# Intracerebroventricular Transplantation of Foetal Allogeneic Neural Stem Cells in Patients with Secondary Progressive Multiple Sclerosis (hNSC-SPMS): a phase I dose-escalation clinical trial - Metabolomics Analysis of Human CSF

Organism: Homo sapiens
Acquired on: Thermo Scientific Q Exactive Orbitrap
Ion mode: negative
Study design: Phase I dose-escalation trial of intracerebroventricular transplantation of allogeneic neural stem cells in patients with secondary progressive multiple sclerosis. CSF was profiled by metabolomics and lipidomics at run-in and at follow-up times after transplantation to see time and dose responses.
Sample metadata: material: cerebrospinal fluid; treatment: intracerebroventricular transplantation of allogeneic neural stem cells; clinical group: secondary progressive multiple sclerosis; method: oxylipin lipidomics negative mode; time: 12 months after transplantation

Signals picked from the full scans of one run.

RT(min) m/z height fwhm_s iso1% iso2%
0.55 297.8786 4.3e4 3 - -
0.55 344.8883 3.9e4 2 - -
0.55 310.9864 3.9e4 2 - -
0.55 197.0050 3.6e4 3 - -
0.55 185.0302 3.5e4 3 - -
0.55 212.0049 3.4e4 2 - -
0.55 670.0303 3.0e4 8 - -
0.55 730.1801 3.0e4 3 - -
0.55 217.8656 3.0e4 5 - -
0.55 258.9619 2.9e4 1 - -
0.55 231.1251 2.8e4 10 - -
0.56 131.9834 3.1e5 4 - -
0.56 389.8871 2.9e5 3 - -
0.56 171.0143 2.9e5 4 - -
0.56 322.9418 2.8e5 3 25 30
0.56 114.9874 2.8e5 5 13 15
0.56 129.0033 2.5e5 4 12 14
0.56 284.9957 2.4e5 3 21 25
0.56 276.9142 2.4e5 4 - -
0.56 150.9461 1.8e5 4 - -
0.56 418.8897 1.8e5 3 33 52
0.56 358.9450 1.7e5 3 40 46
0.56 307.9074 1.7e5 4 - -
0.56 231.9162 1.4e5 4 - -
0.56 217.0203 1.4e5 4 - -
0.56 136.9391 1.3e5 4 - -
0.56 276.9543 1.2e5 3 - -
0.56 278.9153 1.2e5 3 - -
0.56 302.9300 1.2e5 4 - -
0.56 255.9803 1.2e5 3 - -
0.56 385.9620 1.0e5 2 - -
0.56 157.9993 1.0e5 4 - -
0.56 314.9701 1.0e5 3 - -
0.56 216.9691 9.5e4 3 - -
0.56 278.9252 9.4e4 3 - -
0.56 155.9781 8.9e4 4 - -
0.56 234.9352 8.7e4 3 - -
0.56 154.9828 8.3e4 4 - -
0.56 139.9830 8.1e4 3 - -
0.56 289.9494 8.1e4 3 - -
0.56 294.8803 8.0e4 4 - -
0.56 390.9172 7.9e4 2 - -
0.56 458.8698 7.1e4 2 - -
0.56 376.9107 7.0e4 2 - -
0.56 102.9875 6.7e4 4 - -
0.56 529.0915 6.4e4 3 - -
0.56 243.9801 6.4e4 3 - -
0.56 390.9340 5.9e4 2 - -
0.56 253.9646 5.8e4 2 - -
0.56 243.0362 5.7e4 4 - -
0.56 421.8370 5.5e4 3 - -
0.56 173.0299 5.5e4 4 - -
0.56 229.0204 5.3e4 3 - -
0.56 175.9680 5.1e4 4 - -
0.56 236.9329 5.1e4 2 - -
0.56 330.9757 5.1e4 2 - -
0.56 260.9512 4.9e4 2 - -
0.56 416.9109 4.9e4 2 - -
0.56 159.1873 4.9e4 2 - -
0.56 504.8693 4.8e4 3 - -
0.56 401.9508 4.4e4 2 - -
0.56 280.9128 4.3e4 2 - -
0.56 422.8873 4.2e4 2 - -
0.56 540.9147 4.2e4 2 - -
0.56 500.9396 4.2e4 2 - -
0.56 192.9756 4.0e4 3 - -
0.56 261.0470 3.8e4 3 - -
0.56 249.9783 3.8e4 8 - -
0.56 400.9381 3.7e4 2 - -
0.56 219.8453 3.7e4 3 - -
0.56 597.0111 3.6e4 8 - -
0.56 286.9754 3.6e4 2 - -
0.56 505.8646 3.5e4 1 - -
0.56 220.9240 3.1e4 2 - -
0.57 164.9437 1.0e5 4 - -
0.57 200.9888 7.9e4 4 - -
0.57 421.8885 7.3e4 3 - -
0.57 313.9224 7.1e4 3 - -
0.57 452.9481 6.0e4 3 - -
0.57 216.9952 5.1e4 3 - -
0.57 122.9509 5.1e4 3 - -
0.57 331.0015 3.9e4 2 - -
0.57 239.1149 1.5e5 3 - -
0.57 232.9234 1.3e5 4 - -
0.57 426.9322 1.2e5 3 - -
0.57 457.8747 1.1e5 4 - -
0.57 380.9269 8.3e4 3 - -
0.57 412.8767 8.2e4 3 - -
0.57 427.9336 5.8e4 2 - -
0.57 428.9305 4.9e4 2 - -
0.57 279.9121 4.3e4 3 - -
0.57 607.0396 4.0e4 9 - -
0.57 456.9247 3.4e4 2 - -
0.57 182.0817 3.4e4 10 - -
0.58 340.9468 3.3e5 1 30 -
0.58 270.9924 1.9e5 2 - -
0.58 343.8939 1.7e5 4 - -
0.58 159.9811 1.4e5 5 - -
0.58 224.9867 8.0e4 2 - -
0.58 285.0080 7.9e4 3 - -
0.58 232.9316 7.3e4 3 - -
0.58 411.8813 3.2e5 2 - -
0.58 292.9746 2.1e5 2 - -
0.58 216.9369 1.6e5 1 - -
0.58 440.8841 1.4e5 1 - -
0.58 380.9393 1.2e5 1 - -
0.58 338.9798 1.1e5 1 - -
0.58 479.8687 1.0e5 1 - -
0.58 428.9487 9.7e4 1 - -
0.58 193.9261 9.0e4 2 - -
0.58 192.9283 5.3e4 2 - -
0.58 216.1239 3.1e4 1 - -
0.59 680.8840 3.3e5 2 - -
0.59 748.8714 2.4e5 2 - -
0.59 258.9159 2.1e5 2 - -
0.59 297.9008 1.9e5 2 - -
0.59 406.9674 1.8e5 2 - -
0.59 530.8658 1.4e5 1 - -
0.59 329.9019 1.3e5 2 - -
0.59 254.9265 1.2e5 2 - -
0.59 173.1036 1.1e5 5 - -
0.59 378.9180 1.0e5 2 - -
0.59 582.8797 1.0e5 1 - -
0.59 322.9140 8.6e4 1 - -
0.59 360.9621 8.6e4 2 - -
0.59 224.0316 7.9e4 5 - -
0.59 261.9143 7.8e4 2 - -
0.59 547.8562 7.5e4 2 - -
0.59 464.8788 5.9e4 1 - -
0.59 420.9830 5.5e4 2 - -
0.59 142.9951 5.4e4 1 - -
0.59 548.8592 5.3e4 1 - -
0.59 335.9169 5.1e4 2 - -
0.59 186.0780 4.6e4 2 - -
0.59 397.8890 2.9e5 2 - -
0.59 428.9617 2.8e5 2 - -
0.59 700.9127 2.5e5 1 - -
0.59 433.8755 2.3e5 2 - -
0.59 462.8785 1.9e5 1 - -
0.59 501.8633 1.9e5 1 - -
0.59 254.9169 1.8e5 3 - -
0.59 581.1412 1.8e5 37 - -
0.59 598.8535 1.8e5 1 - -
0.59 666.8410 1.6e5 1 - -
0.59 637.8365 1.3e5 2 - -
0.59 734.8287 1.3e5 1 - -
0.59 569.8511 1.3e5 1 - -
0.59 224.9990 1.2e5 3 - -
0.59 322.9044 1.2e5 2 - -
0.59 371.9012 1.0e5 2 - -
0.59 718.8538 9.6e4 1 - -
0.59 196.9713 9.2e4 1 - -
0.59 390.8888 8.1e4 5 - -
0.59 458.8777 7.8e4 2 - -
0.59 507.8760 7.7e4 1 - -
0.59 465.8764 7.6e4 1 - -
0.59 328.9039 7.1e4 1 - -
0.59 594.8533 7.0e4 2 - -
0.59 337.8936 6.9e4 1 - -
0.59 154.9953 6.0e4 2 - -
0.59 390.9027 5.7e4 1 - -
0.59 533.8642 4.9e4 1 - -
0.59 185.0424 4.6e4 1 - -
0.60 564.9379 3.4e5 2 - -
0.60 468.8966 3.3e5 1 - -
0.60 171.0266 2.9e5 2 - -
0.60 400.9094 1.6e5 1 - -
0.60 213.0851 1.5e5 2 - -
0.60 655.1603 1.3e5 37 - -
0.60 417.0484 1.2e5 1 - -
0.60 332.9222 1.1e5 1 - -
0.60 786.8416 9.7e4 1 - -
0.60 485.0360 8.4e4 1 - -
0.60 358.9589 7.8e4 1 - -
0.60 526.8652 7.7e4 1 - -
0.60 439.8892 6.2e4 1 - -
0.60 532.8691 4.6e4 4 - -
0.61 131.0815 6.3e4 2 - -
0.62 344.8804 3.2e5 2 - -
0.62 125.8719 2.5e5 2 - -
0.62 232.8967 2.5e5 3 - -
0.62 664.7005 2.3e5 2 - -
0.62 426.8305 1.7e5 2 - -
0.62 358.8431 3.0e5 2 - -
0.62 332.8547 2.9e5 3 - -
0.62 334.8517 2.8e5 2 - -
0.62 602.7038 2.8e5 2 - -
0.63 266.8642 3.0e5 6 - -
0.63 176.8998 3.0e5 3 - -
0.63 206.9079 2.9e5 7 - -
0.63 292.8181 2.7e5 8 - -
0.63 264.9275 2.4e5 3 - -
0.63 270.9801 1.9e5 2 - -
0.63 326.8199 1.5e5 3 - -
0.63 236.8561 3.4e5 4 - -
0.63 476.7573 3.0e5 2 - -
0.63 644.6428 2.9e5 3 - -
0.63 716.6242 2.9e5 2 - -
0.63 264.8671 2.9e5 6 - -
0.63 714.6279 2.9e5 2 - -
